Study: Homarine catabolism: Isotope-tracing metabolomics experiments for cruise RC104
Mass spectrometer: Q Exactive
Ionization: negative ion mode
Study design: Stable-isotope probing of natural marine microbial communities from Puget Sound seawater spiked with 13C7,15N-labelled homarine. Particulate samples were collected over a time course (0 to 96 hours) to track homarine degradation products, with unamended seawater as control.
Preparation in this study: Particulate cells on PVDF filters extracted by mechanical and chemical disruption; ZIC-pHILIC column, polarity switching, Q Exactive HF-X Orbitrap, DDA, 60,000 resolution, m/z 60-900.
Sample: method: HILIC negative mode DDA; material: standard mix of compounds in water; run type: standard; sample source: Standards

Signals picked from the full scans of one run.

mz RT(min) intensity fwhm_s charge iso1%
155.035 23.77 3.2e4 14 - -
190.081 23.77 3.2e4 10 - -
166.054 23.77 3.2e4 5 - -
105.957 23.77 3.1e4 11 - -
241.084 23.77 2.8e4 16 - -
61.002 23.77 2.7e4 8 - -
142.050 23.77 2.6e4 11 - -
111.044 23.77 2.2e4 9 - -
161.082 23.79 5.0e4 45 - -
183.067 23.79 3.3e4 22 - -
92.974 23.79 3.1e4 21 - -
139.061 23.81 4.9e4 57 - -
158.046 23.81 4.7e4 91 - -
174.078 23.81 4.1e4 41 - -
161.054 23.81 3.3e4 30 - -
113.023 23.81 3.3e4 33 - -
111.038 23.81 3.0e4 27 - -
259.095 23.81 2.4e4 13 - -
118.029 23.81 2.2e4 19 - -
70.029 23.81 2.2e4 11 - -
119.035 23.83 6.2e4 71 - -
93.020 23.83 3.3e4 11 - -
137.047 23.83 2.4e4 12 - -
188.093 23.83 2.2e4 7 - -
106.016 23.84 6.6e4 20 - -
134.046 23.84 6.1e4 74 - -
94.012 23.84 4.4e4 22 - -
131.045 23.84 4.1e4 25 - -
211.083 23.84 3.8e4 12 - -
195.088 23.84 3.4e4 17 - -
121.059 23.84 3.3e4 26 - -
186.067 23.84 3.0e4 15 - -
225.063 23.84 2.9e4 12 - -
215.093 23.84 2.2e4 7 - -
117.029 23.86 5.5e4 8 - -
188.954 23.86 4.1e4 29 - -
100.014 23.86 2.8e4 22 - -
125.046 23.86 2.5e4 20 - -
93.019 23.88 4.3e4 28 - -
131.024 23.88 2.6e4 11 - -
